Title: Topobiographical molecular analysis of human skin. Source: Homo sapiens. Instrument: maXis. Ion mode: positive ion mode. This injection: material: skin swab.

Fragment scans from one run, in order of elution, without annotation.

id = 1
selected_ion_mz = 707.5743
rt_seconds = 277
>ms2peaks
(240.2289,13)
(241.2371,4)
(262.2098,11)
(307.2747,7)
(343.2947,7)
(365.2762,100)
(366.2787,17)
(704.5549,5)
(707.5640,30)

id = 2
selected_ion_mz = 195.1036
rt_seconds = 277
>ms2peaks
(93.0337,13)
(95.0477,4)
(105.0318,7)
(121.0275,8)
(123.0319,5)
(138.9635,4)
(139.0383,100)
(140.0425,15)
(142.0138,4)
(151.0229,6)
(167.0517,5)
(173.1501,4)
(175.1125,5)
(177.1667,4)
(181.1565,5)

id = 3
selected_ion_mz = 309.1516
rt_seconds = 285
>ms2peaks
(102.0454,10)
(107.0483,14)
(115.0534,16)
(121.0640,10)
(133.0638,15)
(135.0435,10)
(137.0570,10)
(147.0434,14)
(147.0783,11)
(161.0586,22)
(162.0661,13)
(185.0945,14)
(201.0900,10)
(213.0892,10)
(229.0842,17)
(235.0719,13)
(252.2259,10)
(255.0970,13)
(267.0973,20)
(277.1227,26)
(307.1914,10)
(309.1472,100)

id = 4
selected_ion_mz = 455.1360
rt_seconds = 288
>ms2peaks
(121.1071,4)
(187.0865,2)
(189.0414,3)
(189.0906,3)
(195.1030,2)
(205.1316,3)
(209.1432,2)
(227.1266,4)
(245.1307,2)
(255.0502,2)
(372.1312,2)
(390.7603,3)
(423.0689,3)
(423.2428,3)
(425.0861,5)
(433.1905,3)
(434.2711,3)
(440.1067,12)
(441.1122,4)
(453.1182,5)
(453.2462,6)
(455.1301,100)

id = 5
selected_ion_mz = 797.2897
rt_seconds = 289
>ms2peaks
(110.0623,9)
(131.0784,9)
(133.1029,9)
(136.0759,8)
(163.0747,9)
(167.0723,8)
(169.0982,9)
(271.1664,8)
(365.1354,100)
(365.1870,11)
(365.2209,11)
(366.1373,34)
(367.2473,12)
(381.1715,8)
(420.2498,9)
(425.0836,18)
(455.1307,53)
(455.3824,9)
(456.1383,15)
(499.0280,8)
(591.2657,8)
(717.4227,9)

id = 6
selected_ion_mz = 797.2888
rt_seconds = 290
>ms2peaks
(121.0661,7)
(141.1102,8)
(160.1177,8)
(163.1051,7)
(201.1265,10)
(247.1491,7)
(253.1455,8)
(331.2798,8)
(363.2167,13)
(365.1361,100)
(365.2312,12)
(366.1369,22)
(367.2383,7)
(385.2228,7)
(425.0880,33)
(455.1316,28)
(456.1321,22)
(457.1461,11)
(463.0468,7)
(754.3366,8)
(765.1872,7)
(795.3898,10)

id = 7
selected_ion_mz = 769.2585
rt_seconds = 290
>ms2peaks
(105.0359,7)
(129.0649,5)
(133.0914,5)
(147.0763,5)
(190.1144,6)
(317.2130,6)
(333.2077,10)
(335.1814,9)
(335.2179,100)
(336.2205,20)
(337.1029,42)
(337.2043,8)
(337.2284,10)
(338.1067,14)
(395.2415,7)
(425.0860,12)
(426.0952,5)
(455.1306,33)
(456.1367,19)
(471.1679,5)
(498.2954,6)
(754.1128,6)

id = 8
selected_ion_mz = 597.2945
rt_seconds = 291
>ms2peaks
(116.0678,6)
(133.0823,5)
(156.1303,5)
(171.1312,6)
(173.0927,5)
(177.0506,8)
(211.1463,5)
(213.1082,5)
(215.1198,5)
(227.1331,5)
(229.0855,5)
(241.1784,5)
(259.0858,5)
(286.1933,5)
(291.1385,5)
(351.2131,6)
(353.1827,5)
(479.0204,5)
(586.6580,6)
(595.3122,10)
(595.3489,12)
(597.2877,100)

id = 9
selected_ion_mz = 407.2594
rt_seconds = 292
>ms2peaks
(95.0834,17)
(121.0383,94)
(137.0588,28)
(137.0867,17)
(157.1032,22)
(165.0637,15)
(169.1216,15)
(173.0535,16)
(199.1422,16)
(237.1507,18)
(239.2064,17)
(279.2403,16)
(285.0980,18)
(301.1112,16)
(303.1536,16)
(375.2521,19)
(387.1610,19)
(389.2400,100)
(390.2445,25)
(391.2508,20)
(403.2464,20)
(405.2282,30)

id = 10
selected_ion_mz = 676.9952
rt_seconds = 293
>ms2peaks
(98.9841,14)
(329.0041,5)
(331.0054,5)
(348.9885,85)
(349.9922,13)
(350.9862,100)
(351.2109,7)
(351.9898,10)
(352.9832,20)
(365.1295,6)

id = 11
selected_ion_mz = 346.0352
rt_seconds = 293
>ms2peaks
(98.9839,96)
(100.9872,5)
(105.0307,8)
(109.0988,4)
(139.0139,5)
(163.0740,11)
(164.0738,7)
(174.9918,100)
(176.9884,22)
(215.0236,5)
(227.1967,6)
(240.2311,20)
(241.2363,13)
(250.9983,62)
(252.0058,8)
(252.9967,44)
(254.9903,6)
(270.9243,5)
(327.0072,16)
(329.0036,27)
(331.0022,5)
(344.1770,5)

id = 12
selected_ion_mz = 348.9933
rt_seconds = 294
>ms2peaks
(98.9842,35)
(139.0137,10)
(174.9905,22)
(176.9884,19)
(178.9934,6)
(209.0727,6)
(227.1977,12)
(239.1294,7)
(252.9973,21)
(254.9926,17)
(264.1182,8)
(272.9818,53)
(274.9774,27)
(279.2331,10)
(292.9902,6)
(315.0125,6)
(328.2436,8)
(331.0016,9)
(331.1822,9)
(333.2061,6)
(347.2169,9)
(348.9887,100)

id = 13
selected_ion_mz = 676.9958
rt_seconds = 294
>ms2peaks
(115.0547,4)
(252.9952,8)
(256.1659,5)
(288.2891,7)
(291.1656,5)
(313.1803,5)
(329.0045,17)
(348.9892,100)
(349.1847,5)
(349.9900,10)
(350.9863,88)
(351.9891,15)
(352.9852,38)
(360.2386,5)
(365.1408,7)
(366.1376,10)
(366.9940,7)
(419.2111,5)
(498.9703,6)
(512.7020,5)
(523.6632,5)
(675.3870,7)

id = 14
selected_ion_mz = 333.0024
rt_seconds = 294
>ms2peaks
(98.9828,100)
(105.0334,9)
(110.0519,7)
(146.0341,9)
(149.0587,35)
(150.0607,9)
(173.1345,6)
(174.9943,23)
(176.9886,18)
(189.1152,6)
(209.1518,7)
(243.2111,8)
(250.2531,6)
(252.9941,25)
(254.9919,7)
(259.0762,7)
(274.1440,9)
(279.2231,7)
(280.2327,7)
(316.2768,9)
(317.1758,8)
(319.2057,7)

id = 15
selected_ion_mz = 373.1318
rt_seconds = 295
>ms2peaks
(118.0596,9)
(127.0377,8)
(137.0215,8)
(139.0021,8)
(142.0518,9)
(172.1027,7)
(183.0269,11)
(206.0695,8)
(228.0424,8)
(229.0884,11)
(230.0570,8)
(255.1577,8)
(271.0530,10)
(281.2092,12)
(287.1088,10)
(329.0761,8)
(337.2101,8)
(343.0791,24)
(355.1123,17)
(358.1018,13)
(370.2772,9)
(373.1272,100)

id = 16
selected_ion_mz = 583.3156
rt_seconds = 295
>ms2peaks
(125.0928,9)
(162.1011,8)
(171.1442,10)
(172.1052,8)
(210.0584,8)
(234.8110,7)
(235.1066,7)
(238.1434,8)
(261.1112,14)
(282.1211,8)
(307.1437,8)
(369.2562,8)
(413.2645,10)
(413.9842,8)
(429.2597,10)
(504.3358,8)
(522.0853,7)
(547.3090,8)
(560.6500,8)
(570.3040,8)
(581.3262,15)
(583.3075,100)

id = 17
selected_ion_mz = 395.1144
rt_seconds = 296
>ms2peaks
(95.0872,22)
(99.0457,24)
(114.9950,24)
(151.0864,22)
(161.0928,22)
(177.1293,24)
(223.1184,22)
(227.1156,22)
(249.1567,24)
(295.1517,30)
(317.1722,24)
(325.1925,22)
(338.1032,23)
(338.1507,27)
(339.2227,24)
(350.9880,34)
(365.0605,77)
(380.0831,100)
(380.2636,31)
(381.0959,33)
(390.2574,23)
(393.2648,26)

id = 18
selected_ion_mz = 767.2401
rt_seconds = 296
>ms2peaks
(123.0826,4)
(137.0564,6)
(155.0960,4)
(337.1314,4)
(365.0621,32)
(366.0699,13)
(380.1163,4)
(389.2682,5)
(395.1099,100)
(396.1130,20)
(397.1136,6)
(427.2544,5)
(430.7524,4)
(477.1943,4)
(515.2802,4)
(763.4475,5)

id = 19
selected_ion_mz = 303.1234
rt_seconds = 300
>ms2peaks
(95.0795,36)
(111.0442,41)
(122.0811,48)
(122.1030,37)
(123.0410,37)
(131.0715,37)
(143.0772,48)
(147.1124,36)
(149.0916,37)
(163.0543,39)
(176.0715,37)
(209.0540,39)
(219.1214,55)
(222.0446,41)
(229.1997,41)
(240.2301,100)
(243.1769,43)
(249.1859,43)
(266.2549,39)
(270.2308,37)
(272.1494,39)
(287.1627,37)

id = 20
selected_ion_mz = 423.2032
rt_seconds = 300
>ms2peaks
(141.0700,7)
(149.0988,8)
(157.1230,10)
(167.1082,7)
(209.1000,8)
(217.0134,8)
(230.0945,7)
(240.2282,7)
(243.1583,7)
(273.1966,7)
(293.2079,9)
(294.1578,8)
(337.0985,8)
(349.1035,9)
(359.2769,10)
(367.1199,8)
(375.1170,7)
(402.6993,7)
(407.2953,21)
(421.2053,17)
(421.2476,10)
(423.1992,100)

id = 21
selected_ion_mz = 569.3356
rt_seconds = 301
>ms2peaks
(124.0506,69)
(137.0936,58)
(153.1240,58)
(184.1179,64)
(189.0550,64)
(207.1410,78)
(227.1282,92)
(236.7954,72)
(237.0280,61)
(241.1381,64)
(255.1581,64)
(323.2249,81)
(329.1518,72)
(338.1140,67)
(363.2522,69)
(383.2138,100)
(399.2516,78)
(426.4470,67)
(466.2223,61)
(567.2875,78)
(567.3102,86)
(567.3638,78)

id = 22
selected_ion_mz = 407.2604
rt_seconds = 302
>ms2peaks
(93.0424,40)
(97.0632,29)
(99.0417,26)
(121.0388,53)
(128.0752,23)
(135.1186,21)
(173.1501,22)
(181.1275,22)
(183.1130,22)
(197.1299,22)
(225.1394,24)
(229.0763,23)
(249.1440,26)
(251.1124,23)
(252.2005,26)
(266.2452,34)
(281.0969,25)
(330.1155,29)
(389.2427,100)
(390.2414,53)
(405.2173,26)
(405.2593,30)

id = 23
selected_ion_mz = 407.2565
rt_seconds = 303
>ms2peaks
(121.0374,28)
(139.0476,8)
(141.0914,8)
(155.0689,8)
(244.0677,10)
(257.1789,8)
(258.1459,8)
(285.0308,8)
(288.0462,8)
(292.1402,8)
(341.1811,11)
(353.1758,10)
(353.2430,8)
(354.1927,10)
(365.1306,9)
(369.2451,8)
(370.1970,10)
(389.2430,27)
(390.2511,11)
(405.2302,21)
(405.2621,10)
(407.2518,100)

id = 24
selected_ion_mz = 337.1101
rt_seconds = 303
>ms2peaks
(95.0854,55)
(125.0914,55)
(127.1096,48)
(163.1458,50)
(177.0887,62)
(185.0932,45)
(190.1639,48)
(223.1453,45)
(230.1279,52)
(245.0378,57)
(268.1628,45)
(294.1621,48)
(303.1605,45)
(317.2148,45)
(319.2044,52)
(326.1363,50)
(335.1855,43)
(335.2175,100)

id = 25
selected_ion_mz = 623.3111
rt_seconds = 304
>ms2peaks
(99.1051,24)
(123.0805,24)
(129.0943,28)
(133.0891,36)
(177.1127,24)
(183.1050,24)
(184.0937,24)
(185.1499,26)
(209.0813,28)
(217.0340,26)
(226.1519,29)
(237.1108,24)
(240.1821,35)
(257.2458,28)
(307.1823,28)
(336.1867,24)
(351.9624,24)
(362.1771,29)
(363.1792,24)
(407.2485,27)
(467.3350,26)
(621.4150,100)

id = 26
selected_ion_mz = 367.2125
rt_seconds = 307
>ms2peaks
(95.0814,9)
(141.0889,8)
(159.9793,7)
(165.0621,6)
(216.0275,7)
(216.0684,9)
(217.1041,7)
(243.0932,8)
(265.0235,8)
(267.1477,8)
(275.2048,7)
(277.2303,8)
(292.6906,10)
(319.1864,8)
(321.2178,7)
(333.2112,7)
(342.3312,8)
(348.2570,12)
(351.2054,8)
(364.7352,7)
(365.1329,100)
(365.2358,10)

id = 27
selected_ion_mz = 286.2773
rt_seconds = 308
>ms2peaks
(97.1024,6)
(98.1021,5)
(109.1076,5)
(111.1181,5)
(117.0680,6)
(121.0998,6)
(123.1207,6)
(130.1195,5)
(135.1158,10)
(146.1061,6)
(170.1883,5)
(174.9599,5)
(187.1680,6)
(194.0934,5)
(218.0807,6)
(238.2495,17)
(243.2172,5)
(250.2501,8)
(265.2534,5)
(268.2627,100)
(269.2655,24)
(286.2747,5)

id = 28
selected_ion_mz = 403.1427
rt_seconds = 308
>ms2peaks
(135.0426,6)
(204.0736,9)
(211.0240,8)
(271.0517,5)
(284.0771,9)
(291.9156,5)
(301.0654,7)
(302.0730,7)
(311.0554,7)
(312.0638,8)
(315.0501,14)
(329.0627,7)
(340.0580,6)
(343.0526,7)
(347.1671,5)
(357.0603,12)
(373.0914,7)
(374.0959,7)
(388.1222,9)
(401.2053,8)
(401.2312,12)
(403.1374,100)

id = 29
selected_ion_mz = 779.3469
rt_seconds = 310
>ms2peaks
(101.0602,5)
(108.0483,5)
(119.0857,9)
(144.1087,6)
(181.1222,5)
(221.1951,5)
(268.2616,24)
(303.8460,6)
(363.2169,7)
(365.1399,8)
(365.2067,5)
(366.1377,6)
(371.3217,19)
(393.2202,6)
(412.7554,6)
(415.2052,7)
(437.1052,5)
(437.1917,100)
(438.1924,30)
(439.2045,6)
(777.4339,5)
(777.7885,6)

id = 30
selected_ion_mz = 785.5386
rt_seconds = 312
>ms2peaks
(268.2625,100)
(269.2650,20)
(371.3267,88)
(372.3281,23)

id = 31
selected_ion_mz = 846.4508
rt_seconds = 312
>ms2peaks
(107.0857,8)
(119.0858,31)
(120.0865,12)
(133.0602,11)
(135.0801,28)
(207.1009,4)
(268.2522,6)
(281.1407,7)
(295.1096,6)
(371.3412,4)
(415.2097,90)
(416.2101,24)
(417.2151,4)
(432.2369,25)
(433.2441,17)
(433.2989,5)
(435.3072,5)
(437.1911,100)
(438.1995,18)
(514.8332,4)
(545.5476,5)
(567.3167,5)

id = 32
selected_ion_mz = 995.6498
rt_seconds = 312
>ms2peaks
(268.2632,10)
(290.2467,7)
(335.3043,24)
(371.3258,6)
(393.3080,100)
(394.3057,23)
(395.3246,5)
(686.1754,5)

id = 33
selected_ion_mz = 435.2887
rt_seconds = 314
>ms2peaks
(93.0471,8)
(105.0704,6)
(107.0853,8)
(117.0722,6)
(119.0850,8)
(120.0912,7)
(121.0383,22)
(169.0799,6)
(199.1222,6)
(223.1389,6)
(277.1308,6)
(281.1333,7)
(285.1512,7)
(298.1476,7)
(327.1238,6)
(355.2818,6)
(402.2521,6)
(413.6967,7)
(417.2668,16)
(418.2747,8)
(433.3470,6)
(435.2829,100)

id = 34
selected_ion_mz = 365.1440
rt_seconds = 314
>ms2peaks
(91.0538,31)
(120.0792,27)
(129.0534,27)
(135.0179,33)
(137.0934,41)
(149.1327,27)
(151.1058,29)
(197.1911,27)
(204.0933,29)
(230.0912,25)
(243.0948,31)
(244.1077,27)
(247.1644,29)
(263.1236,25)
(275.1994,32)
(288.1469,41)
(319.1470,25)
(321.1498,27)
(322.2089,25)
(340.9455,28)
(363.1537,25)
(363.2101,100)

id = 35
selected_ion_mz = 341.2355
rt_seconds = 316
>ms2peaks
(91.0537,8)
(105.0308,23)
(106.0365,8)
(115.0502,7)
(117.0893,13)
(121.0648,19)
(122.0670,16)
(149.0949,90)
(163.0746,100)
(164.0788,13)
(171.1335,8)
(181.1193,8)
(182.1267,8)
(207.1365,11)
(240.2299,22)
(251.1958,7)
(263.2009,7)
(266.1832,8)
(267.1799,8)
(287.2397,8)
(305.1064,8)
(323.1623,8)

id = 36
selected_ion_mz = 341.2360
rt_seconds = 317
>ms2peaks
(93.0720,8)
(103.0525,10)
(105.0306,24)
(105.0670,9)
(108.0545,9)
(121.0629,43)
(121.1023,16)
(149.0945,100)
(149.1351,10)
(150.0972,30)
(163.0742,70)
(163.1481,11)
(165.0856,11)
(167.1054,9)
(189.1259,15)
(207.1367,11)
(214.0652,10)
(244.2278,14)
(263.1729,10)
(308.2911,21)
(325.2155,9)
(326.3045,10)

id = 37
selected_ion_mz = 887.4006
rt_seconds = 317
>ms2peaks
(102.0097,6)
(105.0745,6)
(121.0616,6)
(121.0995,7)
(142.9368,7)
(144.9931,6)
(149.0550,8)
(165.0864,6)
(169.1937,6)
(185.0983,8)
(193.1195,8)
(251.0965,7)
(283.1170,6)
(289.1942,9)
(316.3308,7)
(360.2419,7)
(401.2480,7)
(509.2678,7)
(804.5627,8)
(866.4028,7)
(884.4355,8)
(887.3892,100)

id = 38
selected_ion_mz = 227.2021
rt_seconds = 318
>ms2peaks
(95.0833,6)
(109.1007,6)
(141.0841,5)
(151.1107,4)
(153.0943,5)
(159.9742,4)
(182.1912,5)
(189.1287,4)
(208.1419,5)
(209.1861,5)
(227.1993,100)

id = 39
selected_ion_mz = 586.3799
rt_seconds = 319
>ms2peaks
(109.0986,9)
(121.0988,15)
(143.1080,9)
(199.1727,9)
(213.1144,10)
(244.2252,100)
(245.1356,18)
(282.1410,10)
(282.1711,9)
(284.1876,13)
(289.1405,43)
(291.2069,9)
(293.2043,9)
(310.3015,9)
(323.1109,9)
(383.2496,11)
(401.2520,12)
(415.2325,9)
(468.8744,9)
(548.3386,19)
(553.3348,11)
(571.3512,15)

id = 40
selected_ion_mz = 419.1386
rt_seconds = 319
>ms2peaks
(125.0023,60)
(145.0960,60)
(152.9935,56)
(165.0506,58)
(195.0250,56)
(197.0058,60)
(201.0458,56)
(217.0542,53)
(218.0542,82)
(219.0682,53)
(228.9355,71)
(244.0797,56)
(252.9259,64)
(286.0113,73)
(291.1618,80)
(300.0610,58)
(318.0742,80)
(328.0569,84)
(331.0443,100)
(346.0647,82)
(389.0872,82)
(404.1125,76)

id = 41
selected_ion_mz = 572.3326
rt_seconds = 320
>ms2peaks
(95.0503,9)
(120.9565,22)
(125.0986,9)
(133.0866,14)
(175.1360,9)
(213.1054,18)
(227.1289,26)
(244.2195,9)
(289.1426,100)
(291.1375,19)
(304.1912,19)
(305.1974,11)
(307.1505,10)
(309.1599,13)
(313.2019,9)
(383.1980,9)
(385.2202,11)
(397.2199,10)
(553.3225,9)
(555.3152,17)
(556.3420,11)
(557.3364,10)

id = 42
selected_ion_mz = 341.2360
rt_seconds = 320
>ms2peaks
(91.0542,11)
(105.0324,21)
(121.0633,24)
(147.0781,5)
(149.0952,100)
(150.0993,14)
(163.0746,38)
(164.0748,5)
(171.0972,4)
(189.1249,8)
(207.1369,15)
(208.1400,7)
(307.1924,5)
(325.1969,11)

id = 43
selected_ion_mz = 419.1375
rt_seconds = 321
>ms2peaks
(89.0764,8)
(114.0906,10)
(115.0396,9)
(119.0857,10)
(130.0514,9)
(139.0746,8)
(157.0581,8)
(161.0926,10)
(197.0041,9)
(202.0110,9)
(210.9226,13)
(243.0961,10)
(247.0551,10)
(260.1490,9)
(263.1624,10)
(274.0533,9)
(284.8290,10)
(303.0561,9)
(313.0348,11)
(399.1758,9)
(417.3118,11)
(419.1321,100)

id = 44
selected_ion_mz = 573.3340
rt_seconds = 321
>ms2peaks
(109.0654,12)
(120.9552,10)
(153.0894,16)
(183.1317,10)
(201.9884,10)
(227.1271,47)
(228.1277,10)
(277.1805,11)
(289.1426,100)
(290.1483,23)
(291.1409,12)
(311.1230,20)
(329.1335,10)
(337.0992,16)
(369.2201,14)
(385.2191,15)
(401.2122,11)
(415.2367,17)
(539.3078,19)
(555.3144,34)
(557.3309,18)
(558.3304,18)

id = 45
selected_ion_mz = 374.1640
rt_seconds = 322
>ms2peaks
(105.0326,24)
(149.0591,100)
(150.0611,18)

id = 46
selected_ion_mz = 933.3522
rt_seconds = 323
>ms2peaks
(149.0571,15)
(178.9982,4)
(215.0224,6)
(249.0416,15)
(250.0464,4)
(267.0524,13)
(285.0648,8)
(327.0531,6)
(345.0648,5)
(371.0786,26)
(389.0912,11)
(451.0370,19)
(452.0414,7)
(469.0469,31)
(470.0494,8)
(619.2244,100)
(620.2295,36)
(621.2244,12)
(622.2323,5)
(623.2173,5)
(637.2314,9)
(638.2355,5)

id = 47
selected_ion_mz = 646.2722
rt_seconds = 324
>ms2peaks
(105.0326,6)
(149.0587,34)
(150.0616,5)
(315.1205,21)
(332.1475,6)
(337.1037,100)

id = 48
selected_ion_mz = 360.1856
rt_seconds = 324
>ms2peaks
(83.0825,7)
(105.0334,42)
(105.0705,6)
(108.0917,6)
(111.0425,6)
(136.1199,6)
(149.0586,100)
(150.0596,32)
(160.1277,7)
(163.0733,22)
(183.0376,6)
(193.1196,6)
(195.1732,6)
(201.1518,8)
(213.1810,9)
(227.1245,6)
(241.0763,6)
(301.0626,6)
(306.2176,6)
(308.0119,6)
(341.1257,6)
(343.2473,21)

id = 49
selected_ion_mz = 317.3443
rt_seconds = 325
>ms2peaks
(105.0324,41)
(149.0587,100)
(150.0620,18)

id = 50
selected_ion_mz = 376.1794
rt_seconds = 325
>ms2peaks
(105.0329,16)
(149.0586,100)
(150.0622,20)
(151.0911,4)
(279.2279,4)
(374.3816,4)

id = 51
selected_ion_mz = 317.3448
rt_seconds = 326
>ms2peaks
(105.0328,20)
(149.0593,100)
(150.0618,21)

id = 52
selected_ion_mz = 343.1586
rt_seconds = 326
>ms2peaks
(105.0330,38)
(105.0684,7)
(111.0803,8)
(118.0941,7)
(120.0466,8)
(120.0793,8)
(155.1009,7)
(163.0743,100)
(164.0761,17)
(165.0807,8)
(188.0012,7)
(218.1952,7)
(231.0937,7)
(240.2298,23)
(241.2321,7)
(243.1675,8)
(265.2215,8)
(305.2442,7)
(309.2448,12)
(323.1055,7)
(340.2596,7)
(341.1290,12)

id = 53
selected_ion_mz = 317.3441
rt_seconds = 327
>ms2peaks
(105.0324,15)
(149.0585,100)
(150.0622,18)
(155.1404,4)
(165.1244,4)
(245.2205,9)
(263.2346,4)

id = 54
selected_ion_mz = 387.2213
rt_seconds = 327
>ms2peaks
(107.0484,8)
(115.0504,11)
(129.0716,6)
(135.0797,17)
(145.0647,6)
(147.0797,15)
(158.0731,7)
(173.0934,23)
(191.1058,100)
(192.1088,26)
(201.1510,11)
(237.1449,37)
(238.1520,8)
(245.1414,12)
(254.2440,11)
(282.2805,5)
(305.1071,11)
(323.1176,17)
(341.1281,19)
(371.1802,10)
(371.2385,9)
(372.1823,6)

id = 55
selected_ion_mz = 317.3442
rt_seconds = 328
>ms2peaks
(97.1004,5)
(105.0313,20)
(119.0847,6)
(147.1172,4)
(149.0587,100)
(150.0606,20)
(151.1124,6)
(159.9693,6)
(179.1370,6)
(183.1399,4)
(245.2301,5)

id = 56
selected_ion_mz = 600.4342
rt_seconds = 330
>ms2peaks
(97.1005,9)
(101.0582,15)
(131.0830,9)
(143.1034,9)
(182.0278,9)
(227.1262,16)
(252.1722,12)
(257.1215,9)
(258.2425,100)
(259.2424,9)
(260.2456,14)
(270.1699,17)
(288.1923,16)
(291.2233,9)
(322.1808,10)
(415.2373,9)
(500.7706,10)
(557.7778,11)
(567.4166,9)
(580.3627,11)
(598.3755,14)
(600.4371,17)

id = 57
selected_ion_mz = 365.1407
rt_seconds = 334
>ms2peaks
(115.0888,51)
(134.1048,51)
(135.1174,100)
(136.0759,51)
(136.9121,73)
(149.0916,54)
(151.0962,68)
(186.0898,76)
(200.1731,62)
(201.1560,65)
(206.1294,62)
(209.0972,68)
(211.1029,81)
(253.1803,57)
(291.1927,57)
(305.2756,54)
(321.7455,62)
(332.7361,54)
(338.1507,65)
(348.2497,54)
(360.1405,59)
(363.2234,84)

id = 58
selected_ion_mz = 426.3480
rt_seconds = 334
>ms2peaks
(95.0853,8)
(111.0439,8)
(122.1031,7)
(129.0400,7)
(133.0830,12)
(136.9221,7)
(177.1138,16)
(193.0783,8)
(199.1757,8)
(219.0802,7)
(265.1402,9)
(283.1759,10)
(316.9952,9)
(320.2927,100)
(321.2965,77)
(322.2966,10)
(324.1107,7)
(341.1309,16)
(342.1421,10)
(359.1403,17)
(409.3180,25)
(423.3569,9)

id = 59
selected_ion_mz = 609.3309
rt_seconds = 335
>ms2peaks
(107.0834,22)
(115.0739,23)
(123.0738,24)
(133.0785,22)
(142.0470,24)
(151.1059,25)
(177.1094,24)
(181.1222,22)
(249.1441,22)
(271.2187,25)
(311.1210,36)
(313.0711,31)
(339.2509,27)
(387.2507,25)
(399.2272,31)
(524.3549,23)
(532.3889,24)
(534.2944,24)
(537.7097,25)
(571.1782,25)
(607.3570,24)
(607.3979,100)

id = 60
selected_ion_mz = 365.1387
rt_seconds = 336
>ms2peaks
(119.0836,5)
(145.0315,5)
(151.0742,5)
(191.1081,7)
(199.1659,5)
(203.1375,4)
(207.1010,4)
(211.1231,5)
(237.2189,5)
(267.1594,3)
(271.2384,5)
(283.2210,5)
(285.2824,5)
(302.2211,4)
(305.1714,5)
(317.1686,6)
(341.1321,10)
(349.2819,4)
(363.1528,55)
(365.1337,100)

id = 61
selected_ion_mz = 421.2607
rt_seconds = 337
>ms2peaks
(130.0787,2)
(143.1105,2)
(145.1201,2)
(169.1008,2)
(173.1501,2)
(209.9951,2)
(218.0133,2)
(230.9277,2)
(245.0750,2)
(245.2275,2)
(261.1057,2)
(275.2049,2)
(291.2096,2)
(318.1714,2)
(320.2909,12)
(321.2985,3)
(375.2249,2)
(400.1182,2)
(405.2328,3)
(405.3048,2)
(419.1231,2)
(421.2545,100)

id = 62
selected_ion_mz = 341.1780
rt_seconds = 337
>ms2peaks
(91.0520,7)
(105.0298,18)
(107.0475,13)
(121.0967,10)
(130.0833,8)
(133.0638,21)
(135.0795,19)
(145.0623,16)
(147.0799,16)
(161.0949,7)
(163.0741,36)
(164.0714,7)
(173.0947,38)
(174.0984,13)
(183.0485,8)
(191.1054,100)
(192.1080,16)
(240.2319,13)
(323.1719,10)
(325.1422,22)
(326.1433,14)
(339.1065,8)

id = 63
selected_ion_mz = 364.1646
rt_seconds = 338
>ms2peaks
(92.0373,59)
(109.0998,56)
(119.0272,59)
(121.0858,66)
(124.0240,62)
(137.0959,59)
(166.0945,62)
(167.1005,78)
(191.1383,66)
(193.1114,59)
(207.1697,62)
(225.0470,62)
(234.0804,59)
(243.1026,100)
(250.0770,69)
(251.0526,59)
(323.1664,69)
(326.2187,72)
(341.1339,50)
(348.2645,66)
(361.1447,72)
(362.2313,44)
